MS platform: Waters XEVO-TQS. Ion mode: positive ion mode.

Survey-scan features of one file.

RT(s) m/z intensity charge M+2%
317 189.016 3.1e6 - -
317 453.915 2.8e6 - -
319 164.233 6.3e6 - -
319 148.159 5.9e6 - -
319 453.147 5.8e6 - -
319 143.164 5.6e6 - -
319 128.947 5.2e6 - -
319 161.415 4.6e6 - -
319 237.876 3.6e6 - -
319 128.626 3.6e6 - -
319 142.651 3.4e6 - -
319 184.533 2.7e6 - -
321 268.164 1.8e7 - -
321 268.292 1.4e7 - -
321 268.356 1.1e7 - -
321 267.716 1.1e7 - -
321 268.420 9.7e6 - -
321 268.548 8.0e6 - -
321 269.573 7.8e6 - -
321 269.509 6.9e6 - -
321 209.124 5.2e6 - -
321 269.445 4.5e6 - -
321 337.191 4.4e6 - -
321 209.252 3.9e6 - -
321 269.381 3.7e6 - -
321 208.803 3.6e6 - -
321 199.198 3.1e6 - -
321 182.100 3.0e6 - -
323 268.228 1.7e7 - -
323 268.100 1.7e7 - -
323 268.036 1.6e7 - -
323 267.972 1.4e7 - -
323 267.780 1.4e7 - -
323 267.908 1.4e7 - -
323 267.844 1.1e7 - -
323 268.484 1.0e7 - -
323 226.926 8.5e6 - -
323 209.316 6.2e6 - -
323 268.612 5.9e6 - -
323 139.642 5.8e6 - -
323 139.898 5.2e6 - -
323 209.380 5.2e6 - -
323 209.188 4.6e6 - -
323 208.996 4.5e6 - -
323 208.932 4.4e6 - -
323 183.765 4.4e6 - -
323 189.464 3.6e6 - -
323 188.888 2.9e6 - -
325 139.834 6.6e6 - -
325 139.962 6.2e6 - -
325 139.706 5.7e6 - -
325 140.090 4.5e6 - -
325 139.577 4.2e6 - -
325 140.218 4.1e6 - -
325 209.508 3.4e6 - -
325 280.138 2.6e6 - -
327 236.147 9.7e6 - -
327 267.588 7.4e6 - -
327 337.383 3.4e6 - -
329 233.778 9.7e6 - -
329 270.213 6.5e6 - -
329 267.524 6.2e6 - -
331 269.957 6.5e6 - -
331 270.341 5.7e6 - -
331 285.133 3.0e6 - -
333 269.829 6.5e6 - -
333 183.893 5.2e6 - -
333 184.085 4.8e6 - -
333 179.666 4.3e6 - -
333 172.046 3.5e6 - -
335 58.883 5.6e7 - -
335 59.075 5.6e7 - -
335 59.011 5.5e7 - -
335 59.203 5.1e7 - -
335 58.755 4.9e7 - -
335 59.395 3.0e7 - -
335 58.499 2.0e7 - -
335 60.100 1.9e7 - -
335 144.316 1.9e7 - -
335 60.036 1.8e7 - -
335 59.844 1.8e7 - -
335 217.256 1.7e7 - -
335 55.937 1.6e7 - -
335 217.192 1.6e7 - -
335 60.164 1.6e7 - -
335 217.064 1.5e7 - -
335 217.320 1.5e7 - -
335 60.356 1.4e7 - -
335 56.129 1.4e7 - -
335 217.128 1.4e7 - -
335 217.384 1.4e7 - -
335 216.936 1.3e7 - -
335 217.000 1.3e7 - -
335 217.448 1.2e7 - -
335 162.184 1.2e7 - -
335 216.872 1.2e7 - -
335 59.523 1.1e7 - -
335 236.019 1.1e7 - -
335 217.512 1.1e7 - -
335 216.808 1.1e7 - -
